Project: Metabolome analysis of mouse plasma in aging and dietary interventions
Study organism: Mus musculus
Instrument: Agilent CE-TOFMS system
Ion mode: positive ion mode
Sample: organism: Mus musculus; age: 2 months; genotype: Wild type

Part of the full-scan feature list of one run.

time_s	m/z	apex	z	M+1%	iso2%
1610	66.559	4.9e3	-	-	-
1611	67.026	3.3e3	-	-	-
1612	66.277	7.3e3	-	-	-
1612	165.059	3.9e3	-	-	-
1612	66.827	3.8e3	-	-	-
1612	67.299	2.7e3	-	-	-
1612	297.239	2.5e3	-	-	-
1613	135.002	7.2e3	-	-	-
1613	84.962	3.2e3	-	-	-
1613	68.071	2.7e3	-	-	-
1613	111.991	2.5e3	-	-	-
1614	134.997	5.6e3	-	-	-
1616	97.171	5.8e3	-	-	-
1617	66.024	8.8e3	-	-	-
1618	117.010	2.7e3	-	-	-
1621	135.002	4.7e3	-	-	-
1621	107.073	4.0e3	-	-	-
1621	68.018	3.9e3	-	-	-
1622	68.022	4.4e3	-	-	-
1622	151.090	4.0e3	-	-	-
1622	75.079	6.2e3	-	-	-
1623	65.921	9.7e3	-	-	-
1624	74.136	2.6e3	-	-	-
1625	67.238	2.7e3	-	-	-
1626	66.182	1.3e4	-	-	-
1626	377.323	3.2e3	-	-	-
1627	66.253	8.1e3	-	-	-
1627	66.851	3.4e3	-	-	-
1627	297.239	2.8e3	-	-	-
1628	83.149	2.9e3	-	-	-
1628	51.105	2.7e3	-	-	-
1629	369.302	4.3e3	-	-	-
1630	297.245	2.6e3	-	-	-
1630	116.986	5.2e3	-	-	-
1630	67.242	2.9e3	-	-	-
1635	66.427	5.7e3	-	-	-
1635	66.583	4.8e3	-	-	-
1635	66.634	4.3e3	-	-	-
1635	369.296	3.7e3	-	-	-
1636	66.230	8.4e3	-	-	-
